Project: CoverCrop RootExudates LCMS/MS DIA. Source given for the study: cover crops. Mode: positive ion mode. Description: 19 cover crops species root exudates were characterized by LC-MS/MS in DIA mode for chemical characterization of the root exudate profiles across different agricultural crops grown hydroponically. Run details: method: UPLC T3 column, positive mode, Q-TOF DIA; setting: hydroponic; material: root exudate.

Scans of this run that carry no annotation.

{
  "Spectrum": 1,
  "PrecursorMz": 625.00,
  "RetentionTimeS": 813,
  "msms": [[279.0939, 1.00], [201.0470, 0.99], [100.0762, 0.65], [589.4285, 0.40], [227.2011, 0.23], [443.3345, 0.20], [133.0877, 0.19], [327.2536, 0.18], [457.3486, 0.18], [117.0915, 0.18]]
}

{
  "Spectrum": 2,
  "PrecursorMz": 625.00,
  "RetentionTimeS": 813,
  "msms": [[279.0941, 1.00], [201.0471, 0.99], [100.0761, 0.62], [589.4297, 0.37], [443.3349, 0.18], [336.2687, 0.18], [327.2542, 0.17], [227.2018, 0.17], [280.0974, 0.17], [527.3602, 0.16]]
}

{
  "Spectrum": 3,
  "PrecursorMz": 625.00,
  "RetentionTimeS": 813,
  "msms": [[279.0938, 1.00], [201.0465, 0.95], [100.0759, 0.72], [589.4288, 0.39], [195.1158, 0.23], [227.2012, 0.21], [354.3727, 0.20], [336.2688, 0.19], [443.3327, 0.19], [327.2533, 0.17]]
}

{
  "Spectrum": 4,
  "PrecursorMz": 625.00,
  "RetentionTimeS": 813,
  "msms": [[279.0942, 1.00], [201.0471, 0.94], [100.0764, 0.63], [589.4287, 0.36], [227.2007, 0.29], [298.3111, 0.26], [354.3737, 0.24], [380.3880, 0.22], [195.1161, 0.22], [443.3340, 0.18]]
}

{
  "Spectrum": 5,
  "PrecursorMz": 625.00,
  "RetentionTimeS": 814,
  "msms": [[279.0939, 1.00], [201.0468, 0.93], [100.0761, 0.57], [380.3894, 0.37], [227.2010, 0.36], [298.3111, 0.33], [589.4290, 0.32], [354.3739, 0.22], [280.0975, 0.18], [443.3354, 0.18]]
}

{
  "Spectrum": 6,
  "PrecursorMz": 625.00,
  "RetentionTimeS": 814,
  "msms": [[279.0937, 1.00], [201.0468, 0.97], [100.0761, 0.64], [227.2008, 0.51], [380.3886, 0.48], [298.3103, 0.44], [589.4285, 0.27], [554.5137, 0.25], [443.3358, 0.20], [280.0970, 0.20]]
}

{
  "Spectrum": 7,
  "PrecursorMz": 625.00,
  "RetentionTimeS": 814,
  "msms": [[279.0938, 1.00], [201.0468, 0.98], [100.0762, 0.67], [227.2016, 0.62], [298.3109, 0.54], [380.3889, 0.52], [554.5143, 0.39], [589.4299, 0.31], [443.3354, 0.20], [355.0701, 0.19]]
}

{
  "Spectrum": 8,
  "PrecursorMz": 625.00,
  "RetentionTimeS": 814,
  "msms": [[279.0940, 1.00], [201.0465, 0.97], [100.0760, 0.59], [227.2009, 0.50], [554.5148, 0.45], [380.3887, 0.42], [298.3105, 0.41], [589.4290, 0.22], [553.3918, 0.21], [443.3351, 0.19]]
}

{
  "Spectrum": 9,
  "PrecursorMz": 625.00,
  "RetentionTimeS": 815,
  "msms": [[279.0938, 1.00], [201.0468, 0.98], [100.0763, 0.74], [553.3901, 0.70], [554.5145, 0.55], [313.1822, 0.43], [227.2010, 0.38], [380.3894, 0.36], [298.3110, 0.34], [105.0007, 0.26]]
}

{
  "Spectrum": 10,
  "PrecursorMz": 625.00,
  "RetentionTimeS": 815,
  "msms": [[553.3898, 1.00], [279.0941, 0.61], [201.0468, 0.59], [313.1814, 0.57], [105.0009, 0.40], [100.0763, 0.39], [554.3938, 0.33], [554.5143, 0.30], [531.4071, 0.25], [345.2102, 0.14]]
}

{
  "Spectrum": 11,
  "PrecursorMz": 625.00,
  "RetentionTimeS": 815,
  "msms": [[553.3905, 1.00], [313.1814, 0.54], [105.0008, 0.36], [554.3932, 0.32], [279.0943, 0.27], [201.0470, 0.25], [531.4074, 0.22], [100.0761, 0.17], [345.2105, 0.14], [554.5140, 0.10]]
}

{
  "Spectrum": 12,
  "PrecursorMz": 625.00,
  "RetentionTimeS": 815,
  "msms": [[553.3901, 1.00], [313.1811, 0.51], [105.0007, 0.35], [554.3928, 0.32], [531.4078, 0.22], [279.0941, 0.14], [345.2104, 0.14], [201.0467, 0.14], [100.0763, 0.10], [555.3918, 0.10]]
}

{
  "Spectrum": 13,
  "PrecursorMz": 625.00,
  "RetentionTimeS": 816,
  "msms": [[553.3896, 1.00], [313.1808, 0.48], [105.0008, 0.36], [554.3928, 0.33], [531.4077, 0.22], [345.2095, 0.14], [279.0936, 0.11], [555.3915, 0.10], [201.0464, 0.10], [314.1838, 0.08]]
}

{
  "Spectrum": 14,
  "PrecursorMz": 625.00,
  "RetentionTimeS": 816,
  "msms": [[553.3898, 1.00], [313.1808, 0.47], [105.0008, 0.34], [554.3930, 0.32], [531.4075, 0.22], [345.2099, 0.14], [555.3920, 0.10], [279.0941, 0.08], [201.0464, 0.08], [314.1844, 0.07]]
}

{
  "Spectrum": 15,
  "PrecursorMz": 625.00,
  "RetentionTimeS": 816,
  "msms": [[553.3898, 1.00], [313.1812, 0.47], [105.0008, 0.35], [554.3931, 0.30], [531.4076, 0.23], [345.2097, 0.13], [555.3917, 0.10], [279.0933, 0.08], [314.1842, 0.07], [201.0469, 0.07]]
}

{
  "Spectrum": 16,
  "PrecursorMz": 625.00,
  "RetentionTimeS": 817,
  "msms": [[553.3889, 1.00], [313.1808, 0.48], [105.0006, 0.35], [554.3922, 0.32], [531.4070, 0.22], [345.2094, 0.14], [555.3910, 0.10], [279.0928, 0.08], [314.1844, 0.08], [201.0466, 0.08]]
}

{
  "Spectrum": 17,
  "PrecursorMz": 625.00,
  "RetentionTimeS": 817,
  "msms": [[553.3900, 1.00], [313.1812, 0.47], [105.0010, 0.36], [554.3932, 0.31], [531.4080, 0.23], [345.2101, 0.15], [279.0937, 0.11], [201.0465, 0.10], [555.3920, 0.10], [100.0760, 0.08]]
}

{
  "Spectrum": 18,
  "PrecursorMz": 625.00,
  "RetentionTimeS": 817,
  "msms": [[553.3911, 1.00], [105.0007, 0.57], [313.1818, 0.55], [554.3942, 0.31], [531.4094, 0.29], [100.0758, 0.24], [279.0938, 0.22], [201.0472, 0.19], [345.2099, 0.16], [58.0290, 0.11]]
}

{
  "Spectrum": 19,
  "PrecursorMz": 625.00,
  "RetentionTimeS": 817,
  "msms": [[553.3893, 1.00], [313.1811, 0.51], [105.0009, 0.41], [201.0468, 0.37], [279.0935, 0.36], [554.3932, 0.31], [531.4066, 0.25], [100.0761, 0.24], [345.2099, 0.16], [569.3679, 0.11]]
}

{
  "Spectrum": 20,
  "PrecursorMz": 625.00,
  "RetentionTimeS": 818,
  "msms": [[279.0937, 1.00], [553.3905, 1.00], [201.0470, 0.95], [100.0759, 0.57], [313.1818, 0.55], [569.3784, 0.41], [105.0006, 0.38], [332.2407, 0.32], [554.3927, 0.32], [531.4057, 0.29]]
}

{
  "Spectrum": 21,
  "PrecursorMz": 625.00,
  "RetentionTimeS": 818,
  "msms": [[279.0938, 1.00], [201.0468, 0.99], [332.2407, 0.69], [100.0759, 0.68], [569.3818, 0.59], [553.3900, 0.44], [313.1813, 0.23], [336.2691, 0.21], [280.0970, 0.19], [443.3351, 0.19]]
}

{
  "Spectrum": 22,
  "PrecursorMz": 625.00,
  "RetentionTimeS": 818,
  "msms": [[332.2408, 1.00], [279.0941, 0.94], [201.0470, 0.85], [569.3839, 0.67], [100.0762, 0.56], [570.3864, 0.22], [333.2445, 0.20], [280.0982, 0.17], [443.3354, 0.17], [334.2495, 0.16]]
}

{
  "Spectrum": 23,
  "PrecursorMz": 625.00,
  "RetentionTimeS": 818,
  "msms": [[332.2408, 1.00], [279.0934, 0.60], [201.0468, 0.59], [569.3827, 0.54], [100.0760, 0.41], [333.2435, 0.21], [570.3869, 0.17], [334.2476, 0.14], [336.2681, 0.13], [443.3344, 0.13]]
}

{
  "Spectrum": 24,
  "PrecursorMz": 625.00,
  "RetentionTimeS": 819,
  "msms": [[332.2409, 1.00], [279.0940, 0.51], [201.0467, 0.45], [569.3832, 0.43], [100.0760, 0.32], [333.2441, 0.20], [570.3874, 0.13], [334.2482, 0.12], [348.2699, 0.11], [443.3336, 0.10]]
}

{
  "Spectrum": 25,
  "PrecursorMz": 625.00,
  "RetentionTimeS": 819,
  "msms": [[332.2410, 1.00], [279.0937, 0.49], [201.0467, 0.48], [569.3833, 0.32], [100.0758, 0.31], [333.2439, 0.23], [334.2481, 0.12], [336.2698, 0.10], [443.3343, 0.10], [280.0982, 0.10]]
}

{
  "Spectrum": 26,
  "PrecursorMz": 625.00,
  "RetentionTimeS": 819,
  "msms": [[332.2407, 1.00], [279.0938, 0.61], [201.0466, 0.54], [100.0761, 0.35], [333.2446, 0.21], [569.3820, 0.21], [334.2479, 0.12], [443.3338, 0.12], [336.2680, 0.12], [280.0979, 0.11]]
}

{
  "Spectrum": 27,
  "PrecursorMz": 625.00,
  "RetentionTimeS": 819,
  "msms": [[332.2410, 1.00], [279.0934, 0.76], [201.0468, 0.68], [100.0761, 0.49], [333.2438, 0.22], [443.3338, 0.15], [336.2707, 0.14], [334.2503, 0.14], [348.2682, 0.13], [124.0877, 0.13]]
}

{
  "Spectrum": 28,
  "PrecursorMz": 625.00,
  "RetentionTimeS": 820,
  "msms": [[279.0935, 1.00], [201.0465, 0.96], [332.2408, 0.78], [100.0760, 0.64], [443.3341, 0.21], [280.0975, 0.19], [348.2676, 0.19], [336.2685, 0.17], [333.2445, 0.17], [133.0860, 0.16]]
}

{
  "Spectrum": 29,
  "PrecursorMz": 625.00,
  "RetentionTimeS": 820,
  "msms": [[279.0939, 1.00], [201.0467, 0.95], [100.0758, 0.64], [332.2406, 0.42], [387.3676, 0.22], [443.3350, 0.21], [348.2697, 0.20], [336.2698, 0.19], [355.0702, 0.18], [133.0858, 0.18]]
}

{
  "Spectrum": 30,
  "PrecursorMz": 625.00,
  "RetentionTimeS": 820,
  "msms": [[279.0939, 1.00], [201.0469, 0.96], [100.0761, 0.65], [387.3669, 0.33], [348.2683, 0.20], [443.3350, 0.20], [332.2412, 0.19], [355.0704, 0.18], [280.0974, 0.17], [336.2686, 0.17]]
}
